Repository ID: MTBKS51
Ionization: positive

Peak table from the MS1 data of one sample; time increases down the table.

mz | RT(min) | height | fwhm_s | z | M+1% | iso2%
545.472 | 14.84 | 3.6e1 | 7 | - | - | -
468.436 | 14.85 | 1.4e2 | 12 | - | - | -
524.502 | 14.85 | 6.5e1 | 8 | - | - | -
145.954 | 14.85 | 4.6e1 | 6 | - | - | -
451.385 | 14.85 | 4.4e1 | 4 | - | - | -
568.552 | 14.85 | 4.3e1 | 6 | - | - | -
434.357 | 14.85 | 4.1e1 | 11 | - | - | -
634.600 | 14.85 | 3.9e1 | 4 | - | - | -
141.957 | 14.85 | 3.8e1 | 6 | - | - | -
502.427 | 14.86 | 6.0e1 | 12 | - | - | -
542.427 | 14.87 | 8.4e1 | 15 | - | - | -
479.426 | 14.87 | 7.9e1 | 25 | - | - | -
507.461 | 14.87 | 6.8e1 | 11 | - | - | -
505.449 | 14.87 | 5.6e1 | 7 | - | - | -
448.378 | 14.87 | 5.0e1 | 10 | - | - | -
489.409 | 14.87 | 4.7e1 | 6 | - | - | -
477.414 | 14.87 | 4.7e1 | 11 | - | - | -
421.346 | 14.87 | 3.8e1 | 7 | - | - | -
446.358 | 14.87 | 3.6e1 | 6 | - | - | -
286.906 | 14.87 | 3.5e1 | 14 | - | - | -
567.542 | 14.87 | 3.5e1 | 5 | - | - | -
407.332 | 14.87 | 3.3e1 | 4 | - | - | -
484.379 | 14.87 | 1.1e2 | 5 | - | - | -
588.530 | 14.87 | 6.2e1 | 15 | - | - | -
443.333 | 14.87 | 3.8e1 | 6 | - | - | -
447.358 | 14.87 | 3.7e1 | 3 | - | - | -
525.498 | 14.87 | 3.5e1 | 7 | - | - | -
554.440 | 14.87 | 3.5e1 | 3 | - | - | -
578.541 | 14.88 | 7.9e1 | 11 | - | - | -
658.489 | 14.88 | 7.8e1 | 15 | - | - | -
477.407 | 14.88 | 5.6e1 | 13 | - | - | -
379.296 | 14.88 | 5.5e1 | 6 | - | - | -
648.619 | 14.88 | 4.2e1 | 9 | - | - | -
165.988 | 14.88 | 3.9e1 | 4 | - | - | -
440.350 | 14.89 | 1.0e2 | 7 | - | - | -
512.397 | 14.89 | 6.7e1 | 6 | - | - | -
488.407 | 14.89 | 6.0e1 | 9 | - | - | -
500.408 | 14.89 | 4.5e1 | 6 | - | - | -
270.275 | 14.90 | 1.3e2 | 14 | - | - | -
140.996 | 14.90 | 9.1e1 | 57 | - | - | -
424.363 | 14.90 | 8.2e1 | 13 | - | - | -
442.426 | 14.90 | 6.9e1 | 10 | - | - | -
571.459 | 14.90 | 6.1e1 | 8 | - | - | -
401.278 | 14.90 | 4.9e1 | 7 | - | - | -
650.616 | 14.90 | 4.6e1 | 5 | - | - | -
582.578 | 14.90 | 4.6e1 | 15 | - | - | -
441.407 | 14.90 | 3.7e1 | 8 | - | - | -
425.383 | 14.90 | 3.6e1 | 6 | - | - | -
454.424 | 14.91 | 1.2e2 | 5 | - | - | -
454.353 | 14.91 | 7.3e1 | 4 | - | - | -
481.451 | 14.91 | 6.9e1 | 4 | - | - | -
560.497 | 14.91 | 6.5e1 | 7 | - | - | -
453.405 | 14.91 | 6.5e1 | 7 | - | - | -
366.308 | 14.91 | 5.9e1 | 6 | - | - | -
746.539 | 14.91 | 5.3e1 | 9 | - | - | -
428.412 | 14.91 | 5.0e1 | 13 | - | - | -
639.268 | 14.91 | 4.9e1 | 5 | - | - | -
445.310 | 14.91 | 4.8e1 | 6 | - | - | -
241.883 | 14.91 | 3.5e1 | 17 | - | - | -
460.377 | 14.91 | 3.3e1 | 11 | - | - | -
423.341 | 14.92 | 5.6e1 | 7 | - | - | -
514.430 | 14.92 | 5.4e1 | 3 | - | - | -
572.497 | 14.92 | 5.0e1 | 5 | - | - | -
421.337 | 14.92 | 4.8e1 | 6 | - | - | -
596.588 | 14.92 | 4.1e1 | 4 | - | - | -
614.480 | 14.93 | 1.1e2 | 4 | - | - | -
465.409 | 14.93 | 5.8e1 | 5 | - | - | -
618.575 | 14.93 | 5.4e1 | 11 | - | - | -
512.493 | 14.93 | 4.9e1 | 5 | - | - | -
547.483 | 14.93 | 4.1e1 | 8 | - | - | -
457.438 | 14.93 | 3.4e1 | 7 | - | - | -
604.556 | 14.93 | 6.9e1 | 7 | - | - | -
584.484 | 14.93 | 6.8e1 | 5 | - | - | -
469.443 | 14.93 | 6.5e1 | 16 | - | - | -
525.491 | 14.93 | 4.6e1 | 3 | - | - | -
630.563 | 14.93 | 4.3e1 | 4 | - | - | -
503.430 | 14.93 | 4.0e1 | 2 | - | - | -
473.366 | 14.93 | 3.6e1 | 5 | - | - | -
564.532 | 14.94 | 8.5e1 | 7 | - | - | -
530.455 | 14.94 | 7.8e1 | 6 | - | - | -
450.396 | 14.94 | 7.8e1 | 20 | - | - | -
335.271 | 14.94 | 6.1e1 | 25 | - | - | -
537.510 | 14.94 | 5.4e1 | 4 | - | - | -
646.607 | 14.94 | 4.3e1 | 6 | - | - | -
449.374 | 14.94 | 3.4e1 | 10 | - | - | -
286.900 | 14.94 | 3.4e1 | 4 | - | - | -
538.510 | 14.95 | 9.2e1 | 7 | - | - | -
524.503 | 14.95 | 8.0e1 | 5 | - | - | -
491.428 | 14.95 | 6.1e1 | 9 | - | - | -
628.493 | 14.95 | 5.4e1 | 4 | - | - | -
616.547 | 14.95 | 4.3e1 | 6 | - | - | -
567.549 | 14.95 | 4.3e1 | 8 | - | - | -
589.524 | 14.95 | 4.0e1 | 4 | - | - | -
526.420 | 14.96 | 1.0e2 | 20 | - | - | -
394.340 | 14.96 | 4.4e1 | 17 | - | - | -
484.374 | 14.97 | 1.2e2 | 28 | - | - | -
502.417 | 14.97 | 6.2e1 | 5 | - | - | -
610.601 | 14.97 | 4.8e1 | 8 | - | - | -
380.326 | 14.97 | 4.6e1 | 8 | - | - | -
650.645 | 14.97 | 3.7e1 | 4 | - | - | -
504.441 | 14.98 | 1.2e2 | 24 | - | - | -
442.428 | 14.98 | 7.1e1 | 17 | - | - | -
568.546 | 14.98 | 5.5e1 | 4 | - | - | -
602.538 | 14.98 | 5.3e1 | 11 | - | - | -
553.533 | 14.98 | 4.4e1 | 16 | - | - | -
609.583 | 14.98 | 3.9e1 | 4 | - | - | -
660.614 | 14.98 | 3.6e1 | 8 | - | - | -
409.348 | 14.98 | 3.4e1 | 10 | - | - | -
436.376 | 14.98 | 6.8e1 | 14 | - | - | -
488.412 | 14.98 | 5.5e1 | 7 | - | - | -
660.471 | 14.98 | 3.5e1 | 9 | - | - | -
556.452 | 14.99 | 9.8e1 | 4 | - | - | -
584.470 | 14.99 | 7.4e1 | 4 | - | - | -
441.378 | 14.99 | 6.6e1 | 4 | - | - | -
565.524 | 14.99 | 6.0e1 | 15 | - | - | -
527.419 | 14.99 | 5.0e1 | 18 | - | - | -
475.379 | 14.99 | 3.5e1 | 4 | - | - | -
454.430 | 15.00 | 1.1e2 | 4 | - | - | -
498.389 | 15.00 | 8.0e1 | 36 | - | - | -
574.511 | 15.00 | 7.5e1 | 20 | - | - | -
531.448 | 15.00 | 5.6e1 | 6 | - | - | -
602.547 | 15.00 | 5.4e1 | 5 | - | - | -
648.615 | 15.00 | 5.3e1 | 4 | - | - | -
421.344 | 15.00 | 4.5e1 | 7 | - | - | -
336.303 | 15.00 | 3.8e1 | 10 | - | - | -
438.388 | 15.01 | 1.1e2 | 14 | - | - | -
578.543 | 15.01 | 9.6e1 | 5 | - | - | -
540.532 | 15.01 | 7.0e1 | 9 | - | - | -
440.413 | 15.01 | 6.7e1 | 7 | - | - | -
622.609 | 15.01 | 6.6e1 | 7 | - | - | -
529.422 | 15.01 | 5.9e1 | 10 | - | - | -
448.380 | 15.01 | 4.5e1 | 4 | - | - | -
607.581 | 15.01 | 4.1e1 | 6 | - | - | -
619.238 | 15.01 | 3.7e1 | 5 | 3 | 124 | -
494.792 | 15.01 | 3.5e1 | 4 | - | - | -
357.254 | 15.01 | 3.5e1 | 4 | - | - | -
538.515 | 15.02 | 9.4e1 | 7 | - | - | -
550.510 | 15.02 | 9.4e1 | 5 | - | - | -
514.419 | 15.02 | 5.3e1 | 5 | - | - | -
600.444 | 15.02 | 4.9e1 | 3 | - | - | -
593.552 | 15.02 | 4.7e1 | 3 | - | - | -
616.441 | 15.02 | 3.9e1 | 11 | - | - | -
490.425 | 15.03 | 1.2e2 | 28 | 1 | 49 | -
502.427 | 15.03 | 8.4e1 | 2 | - | - | -
1242.495 | 15.03 | 5.8e1 | 7 | - | - | -
573.470 | 15.03 | 5.5e1 | 3 | - | - | -
551.521 | 15.03 | 5.3e1 | 4 | - | - | -
245.879 | 15.03 | 5.2e1 | 23 | - | - | -
434.361 | 15.03 | 4.6e1 | 8 | - | - | -
499.388 | 15.03 | 3.8e1 | 8 | - | - | -
424.368 | 15.04 | 8.0e1 | 6 | - | - | -
1241.475 | 15.04 | 7.1e1 | 3 | - | - | -
465.406 | 15.04 | 6.8e1 | 5 | - | - | -
634.600 | 15.04 | 6.2e1 | 9 | - | - | -
610.583 | 15.04 | 6.1e1 | 4 | - | - | -
653.243 | 15.04 | 5.8e1 | 11 | - | - | -
571.449 | 15.04 | 5.4e1 | 6 | - | - | -
286.905 | 15.04 | 5.4e1 | 10 | - | - | -
637.242 | 15.04 | 5.1e1 | 10 | - | - | -
790.563 | 15.04 | 5.0e1 | 20 | - | - | -
313.905 | 15.04 | 4.4e1 | 3 | - | - | -
475.389 | 15.04 | 4.1e1 | 8 | - | - | -
620.586 | 15.04 | 8.4e1 | 7 | - | - | -
467.424 | 15.04 | 8.4e1 | 12 | - | - | -
553.526 | 15.04 | 6.8e1 | 8 | - | - | -
412.376 | 15.04 | 4.1e1 | 18 | - | - | -
440.352 | 15.05 | 1.0e2 | 4 | - | - | -
456.441 | 15.05 | 9.5e1 | 36 | 1 | 41 | -
284.905 | 15.05 | 9.4e1 | 6 | - | - | -
465.402 | 15.05 | 7.7e1 | 6 | - | - | -
454.364 | 15.05 | 7.0e1 | 5 | - | - | -
549.497 | 15.05 | 5.8e1 | 12 | - | - | -
540.430 | 15.05 | 5.4e1 | 20 | - | - | -
679.168 | 15.05 | 5.3e1 | 4 | - | - | -
612.516 | 15.05 | 5.2e1 | 3 | - | - | -
634.612 | 15.05 | 5.2e1 | 5 | - | - | -
439.384 | 15.05 | 4.9e1 | 3 | - | - | -
659.496 | 15.05 | 4.8e1 | 13 | - | - | -
559.480 | 15.05 | 4.3e1 | 4 | - | - | -
760.559 | 15.05 | 3.9e1 | 7 | - | - | -
619.429 | 15.05 | 3.6e1 | 6 | - | - | -
452.403 | 15.06 | 1.3e2 | 28 | 1 | 45 | -
454.424 | 15.06 | 1.2e2 | 5 | - | - | -
410.348 | 15.06 | 1.0e2 | 7 | - | - | -
523.490 | 15.06 | 7.0e1 | 3 | - | - | -
425.376 | 15.06 | 5.8e1 | 5 | - | - | -
503.419 | 15.06 | 5.8e1 | 9 | - | - | -
435.359 | 15.06 | 4.6e1 | 16 | - | - | -
794.486 | 15.06 | 3.9e1 | 3 | - | - | -
1243.507 | 15.06 | 3.4e1 | 6 | - | - | -
542.440 | 15.07 | 9.5e1 | 4 | - | - | -
456.450 | 15.07 | 8.6e1 | 4 | - | - | -
608.590 | 15.07 | 8.0e1 | 5 | - | - | -
440.408 | 15.07 | 7.3e1 | 8 | - | - | -
1241.490 | 15.07 | 7.2e1 | 10 | - | - | -
643.230 | 15.07 | 6.8e1 | 6 | - | - | -
571.466 | 15.07 | 6.4e1 | 3 | - | - | -
621.602 | 15.07 | 6.2e1 | 9 | - | - | -
797.502 | 15.07 | 6.1e1 | 9 | - | - | -
408.351 | 15.07 | 5.9e1 | 31 | - | - | -
